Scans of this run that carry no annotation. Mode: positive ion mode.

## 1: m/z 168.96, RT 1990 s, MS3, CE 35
mz 110.1316 intensity 55
mz 126.8505 intensity 100
mz 138.9284 intensity 72

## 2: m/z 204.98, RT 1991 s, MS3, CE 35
mz 188.1344 intensity 100

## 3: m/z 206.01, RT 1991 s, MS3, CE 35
mz 188.0398 intensity 6
mz 189.0407 intensity 100

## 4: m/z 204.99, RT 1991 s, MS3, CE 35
mz 188.0840 intensity 100

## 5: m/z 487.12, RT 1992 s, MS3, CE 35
mz 224.2703 intensity 17
mz 247.1268 intensity 20
mz 287.4498 intensity 13
mz 308.1779 intensity 14
mz 325.0013 intensity 27
mz 405.8356 intensity 13
mz 421.1858 intensity 100
mz 451.4770 intensity 53
mz 460.4228 intensity 28
mz 469.0512 intensity 25

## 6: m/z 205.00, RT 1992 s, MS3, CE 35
mz 188.1226 intensity 100

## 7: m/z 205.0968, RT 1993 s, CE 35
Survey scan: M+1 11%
mz 188.0396 intensity 100

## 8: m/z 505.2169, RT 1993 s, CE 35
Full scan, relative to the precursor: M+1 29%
mz 188.0066 intensity 32
mz 205.0617 intensity 100
mz 341.6918 intensity 5
mz 343.2726 intensity 4
mz 421.1959 intensity 10
mz 451.2646 intensity 6
mz 469.1506 intensity 4
mz 486.2613 intensity 7
mz 487.2848 intensity 39

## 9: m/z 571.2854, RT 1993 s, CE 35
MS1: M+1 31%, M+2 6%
mz 188.0191 intensity 31
mz 188.9740 intensity 23
mz 205.0598 intensity 100
mz 206.0934 intensity 47
mz 331.1642 intensity 6
mz 349.1140 intensity 5
mz 368.3158 intensity 4
mz 520.9061 intensity 8
mz 541.1342 intensity 9
mz 554.2420 intensity 23

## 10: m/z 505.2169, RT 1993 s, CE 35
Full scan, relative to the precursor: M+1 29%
mz 188.0125 intensity 26
mz 189.0655 intensity 32
mz 205.0526 intensity 100
mz 206.0984 intensity 70
mz 422.1045 intensity 18
mz 425.4330 intensity 8
mz 452.2247 intensity 8
mz 470.3195 intensity 34
mz 487.3121 intensity 40
mz 488.2532 intensity 93

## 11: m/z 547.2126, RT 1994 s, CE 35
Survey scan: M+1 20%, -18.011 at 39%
mz 188.0265 intensity 34
mz 204.9988 intensity 100
mz 206.2342 intensity 12
mz 304.1703 intensity 12
mz 511.2051 intensity 18
mz 525.6624 intensity 20
mz 529.2605 intensity 27
mz 535.3614 intensity 20
mz 537.7405 intensity 13
mz 538.4449 intensity 18

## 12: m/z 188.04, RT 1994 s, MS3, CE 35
mz 144.1015 intensity 11
mz 145.9598 intensity 100
mz 170.0094 intensity 3

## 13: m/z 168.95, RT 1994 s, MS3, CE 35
mz 110.9323 intensity 100
mz 123.0539 intensity 82

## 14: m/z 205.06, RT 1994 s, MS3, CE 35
mz 188.0179 intensity 100

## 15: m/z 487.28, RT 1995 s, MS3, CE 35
mz 224.2556 intensity 11
mz 307.0274 intensity 34
mz 325.2774 intensity 15
mz 336.3401 intensity 10
mz 354.2663 intensity 56
mz 421.2049 intensity 90
mz 447.3462 intensity 22
mz 451.2772 intensity 22
mz 456.8423 intensity 21
mz 469.3896 intensity 100

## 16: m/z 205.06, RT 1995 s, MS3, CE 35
mz 187.9812 intensity 100

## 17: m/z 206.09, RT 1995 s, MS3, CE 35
mz 188.3977 intensity 18
mz 189.1527 intensity 100

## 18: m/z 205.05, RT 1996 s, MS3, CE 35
mz 188.1253 intensity 100

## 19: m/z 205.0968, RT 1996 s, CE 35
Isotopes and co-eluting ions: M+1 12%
mz 188.0081 intensity 100

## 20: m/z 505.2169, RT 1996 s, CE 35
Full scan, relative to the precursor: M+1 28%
mz 145.9102 intensity 5
mz 188.0839 intensity 32
mz 205.0575 intensity 100
mz 325.3286 intensity 3
mz 343.0893 intensity 4
mz 487.0775 intensity 19

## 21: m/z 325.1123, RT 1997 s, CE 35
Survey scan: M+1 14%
mz 144.9373 intensity 7
mz 162.9502 intensity 13
mz 253.1561 intensity 7
mz 258.7722 intensity 15
mz 268.2021 intensity 60
mz 269.2131 intensity 23
mz 271.0092 intensity 24
mz 288.3207 intensity 17
mz 289.0045 intensity 100
mz 307.0983 intensity 18

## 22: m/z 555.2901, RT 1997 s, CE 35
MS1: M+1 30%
mz 188.0243 intensity 45
mz 204.9861 intensity 100
mz 537.2239 intensity 18

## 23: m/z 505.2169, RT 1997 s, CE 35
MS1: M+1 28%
mz 188.0840 intensity 63
mz 189.0356 intensity 35
mz 205.0067 intensity 100
mz 206.0739 intensity 62
mz 422.2792 intensity 11
mz 487.0911 intensity 17
mz 488.2161 intensity 58
mz 489.2871 intensity 13
mz 492.9972 intensity 11
mz 496.9699 intensity 11

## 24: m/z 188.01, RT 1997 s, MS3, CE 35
mz 144.0063 intensity 11
mz 146.0435 intensity 100
mz 170.0921 intensity 3

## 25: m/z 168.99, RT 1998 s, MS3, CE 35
mz 109.8603 intensity 90
mz 139.1973 intensity 100

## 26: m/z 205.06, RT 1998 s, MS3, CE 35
mz 188.0863 intensity 100

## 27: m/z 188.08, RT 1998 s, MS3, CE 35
mz 143.8483 intensity 12
mz 145.8905 intensity 100

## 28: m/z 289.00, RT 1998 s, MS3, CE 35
mz 109.0979 intensity 22
mz 126.8819 intensity 17
mz 128.9980 intensity 28
mz 144.9365 intensity 31
mz 151.2014 intensity 14
mz 223.2035 intensity 12
mz 229.2892 intensity 32
mz 234.9141 intensity 17
mz 253.0693 intensity 100
mz 271.1884 intensity 91

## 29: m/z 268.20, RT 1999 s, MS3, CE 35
mz 212.0195 intensity 100
mz 252.3291 intensity 21

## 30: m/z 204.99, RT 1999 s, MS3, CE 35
mz 188.1158 intensity 100

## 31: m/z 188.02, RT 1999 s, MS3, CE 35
mz 144.0569 intensity 20
mz 146.0249 intensity 100

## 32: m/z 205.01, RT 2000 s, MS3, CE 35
mz 188.1067 intensity 100

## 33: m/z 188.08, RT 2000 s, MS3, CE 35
mz 146.1064 intensity 100

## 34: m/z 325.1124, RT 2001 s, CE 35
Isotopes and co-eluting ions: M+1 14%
mz 126.9243 intensity 3
mz 144.9608 intensity 5
mz 162.8269 intensity 12
mz 252.8936 intensity 6
mz 258.7715 intensity 14
mz 268.1602 intensity 19
mz 269.2592 intensity 15
mz 271.1099 intensity 22
mz 288.7855 intensity 100
mz 307.1022 intensity 16

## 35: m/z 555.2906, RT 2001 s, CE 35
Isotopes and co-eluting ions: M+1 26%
mz 188.1062 intensity 44
mz 205.0611 intensity 100
mz 409.3171 intensity 4
mz 537.2189 intensity 14

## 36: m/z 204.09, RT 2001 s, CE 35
mz 95.9343 intensity 13
mz 113.9767 intensity 66
mz 125.9942 intensity 21
mz 127.0169 intensity 3
mz 138.0253 intensity 23
mz 143.9346 intensity 13
mz 149.9764 intensity 8
mz 155.9317 intensity 20
mz 167.9218 intensity 100
mz 186.0103 intensity 37

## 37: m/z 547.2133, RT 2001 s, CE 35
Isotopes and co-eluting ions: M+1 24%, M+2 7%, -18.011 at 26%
mz 188.1116 intensity 22
mz 204.9851 intensity 100
mz 367.3231 intensity 6
mz 439.1884 intensity 5
mz 466.5255 intensity 4
mz 487.5152 intensity 17
mz 511.3773 intensity 7
mz 529.2079 intensity 27
mz 530.1330 intensity 7
mz 538.3527 intensity 10

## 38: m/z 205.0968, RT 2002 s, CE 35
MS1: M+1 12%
mz 188.9671 intensity 100

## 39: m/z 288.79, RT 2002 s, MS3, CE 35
mz 134.7219 intensity 87
mz 173.1693 intensity 17
mz 193.0433 intensity 33
mz 210.9600 intensity 31
mz 235.1322 intensity 24
mz 252.9664 intensity 50
mz 271.2513 intensity 100

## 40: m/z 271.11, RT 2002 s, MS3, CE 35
mz 108.7399 intensity 44
mz 126.8112 intensity 51
mz 151.0641 intensity 100
mz 188.9842 intensity 22
mz 206.9554 intensity 75
mz 235.0559 intensity 85
mz 241.1540 intensity 41
mz 253.1064 intensity 48

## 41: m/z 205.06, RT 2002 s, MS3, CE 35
mz 187.9944 intensity 100

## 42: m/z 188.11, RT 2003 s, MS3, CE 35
mz 111.8102 intensity 4
mz 117.8703 intensity 6
mz 144.0568 intensity 5
mz 145.9709 intensity 100
mz 169.9061 intensity 5

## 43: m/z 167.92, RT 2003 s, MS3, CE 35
mz 98.0340 intensity 3
mz 109.9870 intensity 100
mz 121.7952 intensity 12
mz 124.1633 intensity 4
mz 125.0786 intensity 3
mz 125.9738 intensity 58
mz 127.0371 intensity 11
mz 137.8808 intensity 18
mz 140.1059 intensity 8
mz 149.9997 intensity 52

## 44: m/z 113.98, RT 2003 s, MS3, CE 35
mz 95.9201 intensity 100

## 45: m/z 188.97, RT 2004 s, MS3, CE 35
mz 145.1107 intensity 11
mz 146.0381 intensity 24
mz 146.9731 intensity 100
mz 170.9972 intensity 5

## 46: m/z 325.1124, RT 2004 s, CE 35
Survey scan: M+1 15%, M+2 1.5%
mz 162.8926 intensity 15
mz 252.9588 intensity 12
mz 258.2233 intensity 5
mz 258.9435 intensity 15
mz 268.1602 intensity 64
mz 269.2564 intensity 24
mz 271.0478 intensity 25
mz 288.2489 intensity 21
mz 288.9905 intensity 100
mz 307.1080 intensity 21

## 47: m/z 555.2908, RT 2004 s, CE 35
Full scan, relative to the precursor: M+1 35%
mz 188.1125 intensity 39
mz 205.0445 intensity 100
mz 393.3154 intensity 5
mz 409.2975 intensity 4
mz 490.4374 intensity 5
mz 537.0643 intensity 19

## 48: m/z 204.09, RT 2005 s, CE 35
mz 113.9134 intensity 62
mz 125.9698 intensity 26
mz 126.9904 intensity 4
mz 138.0043 intensity 27
mz 143.9078 intensity 12
mz 150.0608 intensity 8
mz 156.0411 intensity 20
mz 167.9130 intensity 100
mz 186.0226 intensity 39

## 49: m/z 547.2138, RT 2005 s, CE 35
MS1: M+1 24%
mz 187.9663 intensity 77
mz 204.9959 intensity 100
mz 366.6616 intensity 14
mz 385.3130 intensity 21
mz 448.2729 intensity 13
mz 484.7194 intensity 11
mz 493.3781 intensity 24
mz 528.2810 intensity 22
mz 529.3096 intensity 55
mz 538.6231 intensity 16

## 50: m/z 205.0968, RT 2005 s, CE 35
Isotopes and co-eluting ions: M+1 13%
mz 188.9861 intensity 100

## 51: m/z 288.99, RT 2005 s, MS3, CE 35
mz 197.2102 intensity 35
mz 203.1328 intensity 15
mz 225.0618 intensity 74
mz 253.1564 intensity 62
mz 270.8209 intensity 55
mz 271.4980 intensity 100

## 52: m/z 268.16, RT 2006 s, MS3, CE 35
mz 212.0053 intensity 100
mz 252.1446 intensity 6

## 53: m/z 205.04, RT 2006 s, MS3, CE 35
mz 188.1026 intensity 100

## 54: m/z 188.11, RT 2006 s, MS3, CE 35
mz 142.2207 intensity 9
mz 145.9811 intensity 100

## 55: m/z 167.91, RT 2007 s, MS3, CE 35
mz 95.8876 intensity 5
mz 98.0693 intensity 12
mz 108.0515 intensity 4
mz 109.9388 intensity 100
mz 122.0088 intensity 11
mz 125.9682 intensity 98
mz 127.2278 intensity 9
mz 138.0065 intensity 35
mz 140.1500 intensity 7
mz 149.9059 intensity 90

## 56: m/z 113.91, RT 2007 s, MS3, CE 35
mz 95.9216 intensity 100

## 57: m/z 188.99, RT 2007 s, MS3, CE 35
mz 145.0790 intensity 13
mz 146.0063 intensity 18
mz 147.0499 intensity 100
mz 170.9901 intensity 4

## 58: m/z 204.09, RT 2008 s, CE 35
mz 95.9399 intensity 15
mz 113.8789 intensity 58
mz 125.9866 intensity 18
mz 126.8860 intensity 4
mz 137.9529 intensity 26
mz 143.9069 intensity 9
mz 150.0715 intensity 6
mz 155.9971 intensity 20
mz 167.9524 intensity 100
mz 186.0772 intensity 45

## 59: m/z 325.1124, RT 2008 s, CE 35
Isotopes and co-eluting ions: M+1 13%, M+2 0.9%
mz 162.8597 intensity 7
mz 163.8975 intensity 14
mz 253.8414 intensity 14
mz 259.8511 intensity 18
mz 268.1577 intensity 22
mz 269.1965 intensity 100
mz 270.2658 intensity 26
mz 271.9674 intensity 31
mz 290.0071 intensity 96
mz 308.1891 intensity 51

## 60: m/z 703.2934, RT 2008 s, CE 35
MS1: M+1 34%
mz 205.1583 intensity 69
mz 344.1994 intensity 18
mz 360.2545 intensity 18
mz 540.4897 intensity 11
mz 641.1830 intensity 22
mz 658.5363 intensity 60
mz 667.2993 intensity 17
mz 670.8483 intensity 24
mz 682.5005 intensity 33
mz 685.2515 intensity 100

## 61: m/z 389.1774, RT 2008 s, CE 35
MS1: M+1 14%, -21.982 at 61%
mz 227.1825 intensity 100
mz 281.2066 intensity 7
mz 299.2203 intensity 97
mz 300.1908 intensity 9
mz 329.1861 intensity 33
mz 353.3324 intensity 5
mz 361.3541 intensity 4
mz 371.2389 intensity 76
mz 372.0787 intensity 5

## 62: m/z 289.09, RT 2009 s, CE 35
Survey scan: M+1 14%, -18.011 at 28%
mz 127.0370 intensity 41
mz 144.9063 intensity 17
mz 199.0370 intensity 11
mz 222.8208 intensity 13
mz 234.9379 intensity 12
mz 241.1069 intensity 12
mz 243.1501 intensity 19
mz 253.0330 intensity 42
mz 271.2212 intensity 100
mz 279.9940 intensity 24

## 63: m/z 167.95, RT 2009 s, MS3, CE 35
mz 98.9758 intensity 3
mz 109.9693 intensity 100
mz 121.8434 intensity 3
mz 126.0301 intensity 95
mz 126.9538 intensity 13
mz 137.9309 intensity 16
mz 139.8862 intensity 9
mz 149.9973 intensity 75

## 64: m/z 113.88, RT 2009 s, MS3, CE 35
mz 95.8936 intensity 100

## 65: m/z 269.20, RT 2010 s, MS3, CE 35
mz 166.6535 intensity 4
mz 212.1519 intensity 51
mz 213.1892 intensity 100
mz 253.1239 intensity 7

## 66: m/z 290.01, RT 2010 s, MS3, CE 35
mz 148.1057 intensity 41
mz 189.9020 intensity 21
mz 223.9382 intensity 76
mz 225.9761 intensity 49
mz 236.1567 intensity 18
mz 247.8417 intensity 32
mz 254.1125 intensity 100
mz 260.1753 intensity 51
mz 262.2885 intensity 71
mz 272.1807 intensity 39

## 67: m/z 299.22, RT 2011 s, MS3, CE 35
mz 209.4725 intensity 3
mz 225.2354 intensity 3
mz 227.0697 intensity 100
mz 255.3601 intensity 3
mz 269.0490 intensity 7
mz 281.1846 intensity 61
mz 290.1122 intensity 7

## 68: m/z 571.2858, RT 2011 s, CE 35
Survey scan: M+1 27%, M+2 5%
mz 187.9758 intensity 46
mz 204.9850 intensity 100
mz 331.1425 intensity 4
mz 349.0809 intensity 9
mz 553.4523 intensity 4

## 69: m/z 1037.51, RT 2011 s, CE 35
mz 1000.6565 intensity 21
mz 1002.8043 intensity 17
mz 1013.7644 intensity 17
mz 1014.4517 intensity 66
mz 1017.5242 intensity 67
mz 1019.6886 intensity 75
mz 1020.6438 intensity 50
mz 1022.4167 intensity 100
mz 1023.4424 intensity 27
mz 1025.3977 intensity 29

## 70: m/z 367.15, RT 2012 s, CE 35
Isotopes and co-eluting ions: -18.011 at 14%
mz 205.0182 intensity 20
mz 229.0468 intensity 43
mz 247.0510 intensity 100
mz 271.1183 intensity 35
mz 276.1842 intensity 19
mz 296.2733 intensity 13
mz 331.2670 intensity 42
mz 332.1462 intensity 15
mz 349.1734 intensity 86
mz 350.1982 intensity 32

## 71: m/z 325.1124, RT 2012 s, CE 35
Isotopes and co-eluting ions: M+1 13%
mz 163.1824 intensity 13
mz 199.1600 intensity 13
mz 233.0067 intensity 52
mz 265.9391 intensity 26
mz 269.1008 intensity 24
mz 270.1740 intensity 37
mz 272.1022 intensity 8
mz 289.8296 intensity 100
mz 314.3297 intensity 68

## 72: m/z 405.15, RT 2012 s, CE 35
mz 154.0755 intensity 11
mz 244.0393 intensity 19
mz 287.1985 intensity 14
mz 341.2371 intensity 14
mz 345.0335 intensity 16
mz 357.2874 intensity 42
mz 361.3647 intensity 22
mz 362.8119 intensity 23
mz 385.0481 intensity 100
mz 387.0888 intensity 30

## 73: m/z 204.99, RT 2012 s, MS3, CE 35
mz 188.0006 intensity 100

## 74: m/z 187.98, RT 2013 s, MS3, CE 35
mz 144.1375 intensity 15
mz 146.0687 intensity 100

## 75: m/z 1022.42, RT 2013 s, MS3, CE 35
mz 389.2234 intensity 6
mz 986.8435 intensity 27
mz 1004.3068 intensity 40
mz 1005.5897 intensity 40
mz 1008.5798 intensity 54
mz 1010.7065 intensity 100

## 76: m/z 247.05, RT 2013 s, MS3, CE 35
mz 144.1042 intensity 8
mz 201.1142 intensity 5
mz 202.0901 intensity 4
mz 229.0585 intensity 100
mz 230.2066 intensity 21

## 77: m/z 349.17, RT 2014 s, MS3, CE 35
mz 202.0663 intensity 16
mz 229.1352 intensity 28
mz 254.1324 intensity 7
mz 258.0917 intensity 5
mz 271.2771 intensity 9
mz 285.1184 intensity 6
mz 313.2475 intensity 8
mz 321.2115 intensity 6
mz 331.1970 intensity 100
mz 332.1870 intensity 10

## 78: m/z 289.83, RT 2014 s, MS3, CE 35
mz 148.0492 intensity 53
mz 165.6112 intensity 100
mz 272.2035 intensity 53

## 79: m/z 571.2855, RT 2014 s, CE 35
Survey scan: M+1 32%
mz 188.0397 intensity 38
mz 204.9767 intensity 100
mz 331.0445 intensity 3
mz 348.9964 intensity 7
mz 552.6900 intensity 5
mz 553.3156 intensity 9

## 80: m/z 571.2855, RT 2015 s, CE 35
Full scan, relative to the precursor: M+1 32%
mz 188.1633 intensity 39
mz 189.1230 intensity 41
mz 205.0938 intensity 100
mz 206.1808 intensity 33
mz 349.9179 intensity 19
mz 381.1720 intensity 8
mz 521.4667 intensity 10
mz 542.4237 intensity 13
mz 553.7002 intensity 13
mz 554.3735 intensity 36

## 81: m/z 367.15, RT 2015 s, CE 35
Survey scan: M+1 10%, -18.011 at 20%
mz 205.0898 intensity 15
mz 229.1616 intensity 51
mz 230.1835 intensity 11
mz 247.1675 intensity 100
mz 271.1668 intensity 27
mz 276.0762 intensity 23
mz 313.2529 intensity 8
mz 331.1328 intensity 25
mz 349.2756 intensity 50
mz 350.2835 intensity 28

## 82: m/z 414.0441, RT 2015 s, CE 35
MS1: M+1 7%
mz 186.9837 intensity 3
mz 294.0976 intensity 22
mz 324.0196 intensity 100
mz 332.2916 intensity 3
mz 377.9951 intensity 3
mz 395.3027 intensity 10
mz 396.0893 intensity 15
mz 404.9740 intensity 5

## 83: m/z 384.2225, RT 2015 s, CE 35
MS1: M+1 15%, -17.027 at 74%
mz 187.1341 intensity 64
mz 222.0117 intensity 4
mz 223.0892 intensity 3
mz 303.2927 intensity 7
mz 324.8426 intensity 5
mz 349.1153 intensity 25
mz 366.1315 intensity 81
mz 366.9387 intensity 100
mz 374.8288 intensity 11

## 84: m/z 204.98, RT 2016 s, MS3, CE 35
mz 188.1099 intensity 100

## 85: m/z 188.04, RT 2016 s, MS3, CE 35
mz 143.9906 intensity 15
mz 146.0242 intensity 100

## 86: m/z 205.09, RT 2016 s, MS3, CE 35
mz 188.0075 intensity 100

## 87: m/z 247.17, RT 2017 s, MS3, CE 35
mz 144.0695 intensity 10
mz 201.1244 intensity 4
mz 202.0076 intensity 5
mz 229.1340 intensity 100
mz 230.1589 intensity 20

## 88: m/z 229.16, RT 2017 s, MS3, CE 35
mz 156.0839 intensity 47
mz 168.0064 intensity 30
mz 183.1387 intensity 100
mz 185.1807 intensity 22
mz 201.2458 intensity 9

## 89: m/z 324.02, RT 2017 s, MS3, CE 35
mz 167.8100 intensity 7
mz 173.9356 intensity 15
mz 186.0705 intensity 38
mz 227.8600 intensity 15
mz 233.8664 intensity 66
mz 252.0479 intensity 28
mz 257.8431 intensity 8
mz 263.6478 intensity 28
mz 287.9437 intensity 100
mz 306.2131 intensity 27

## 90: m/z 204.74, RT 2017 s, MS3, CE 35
mz 87.8054 intensity 100

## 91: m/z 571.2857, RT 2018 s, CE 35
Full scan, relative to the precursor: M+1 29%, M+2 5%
mz 188.0718 intensity 46
mz 204.9985 intensity 100
mz 331.0950 intensity 4
mz 349.0477 intensity 14
mz 391.1973 intensity 3
mz 553.3564 intensity 20

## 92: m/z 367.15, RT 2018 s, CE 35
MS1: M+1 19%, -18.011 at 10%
mz 205.0183 intensity 20
mz 229.1101 intensity 56
mz 230.1113 intensity 17
mz 247.1172 intensity 100
mz 271.1869 intensity 36
mz 276.0903 intensity 23
mz 331.0928 intensity 36
mz 332.2107 intensity 14
mz 349.2198 intensity 74
mz 350.2067 intensity 31

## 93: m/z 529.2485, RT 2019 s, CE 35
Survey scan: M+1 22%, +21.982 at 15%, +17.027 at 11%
mz 186.9969 intensity 17
mz 367.1758 intensity 100
mz 390.1683 intensity 14
mz 391.4497 intensity 12
mz 487.1812 intensity 12
mz 493.3444 intensity 26
mz 511.2430 intensity 100
mz 512.2488 intensity 19
mz 516.5611 intensity 27
mz 520.1004 intensity 20

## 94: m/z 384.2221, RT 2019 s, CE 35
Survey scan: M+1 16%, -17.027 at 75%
mz 187.0831 intensity 35
mz 205.0435 intensity 43
mz 293.8608 intensity 12
mz 325.2022 intensity 14
mz 330.7898 intensity 7
mz 348.4121 intensity 12
mz 349.1374 intensity 41
mz 366.2101 intensity 38
mz 367.0881 intensity 100
mz 374.8996 intensity 11

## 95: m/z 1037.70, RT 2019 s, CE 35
mz 995.7205 intensity 12
mz 1007.4520 intensity 13
mz 1008.5403 intensity 19
mz 1010.5852 intensity 12
mz 1011.5071 intensity 29
mz 1014.7036 intensity 34
mz 1017.0530 intensity 23
mz 1019.6188 intensity 100
mz 1020.6631 intensity 14
mz 1022.5339 intensity 51

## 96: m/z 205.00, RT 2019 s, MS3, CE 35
mz 188.0653 intensity 100

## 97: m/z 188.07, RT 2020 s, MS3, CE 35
mz 125.3994 intensity 8
mz 144.1053 intensity 4
mz 146.0780 intensity 100
mz 169.8468 intensity 7

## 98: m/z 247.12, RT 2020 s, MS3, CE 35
mz 144.0449 intensity 20
mz 202.1634 intensity 7
mz 229.1654 intensity 100
mz 230.1223 intensity 19

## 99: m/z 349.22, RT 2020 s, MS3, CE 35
mz 158.2395 intensity 7
mz 184.2274 intensity 10
mz 202.1864 intensity 21
mz 229.1587 intensity 21
mz 271.1910 intensity 6
mz 313.3552 intensity 13
mz 314.5565 intensity 13
mz 328.9411 intensity 6
mz 331.2369 intensity 100
mz 332.3223 intensity 7

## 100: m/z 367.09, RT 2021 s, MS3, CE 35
mz 134.0934 intensity 22
mz 164.2950 intensity 22
mz 213.0507 intensity 56
mz 252.2322 intensity 24
mz 260.6271 intensity 48
mz 273.9420 intensity 75
mz 321.4977 intensity 44
mz 330.1330 intensity 100
mz 339.5571 intensity 35
mz 349.3731 intensity 76

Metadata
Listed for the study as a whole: food metagenome, blank sample
Acquired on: LTQ-FT (Thermo Fisher Scientific)
Run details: organism: food metagenome; food: Honey
Dataset: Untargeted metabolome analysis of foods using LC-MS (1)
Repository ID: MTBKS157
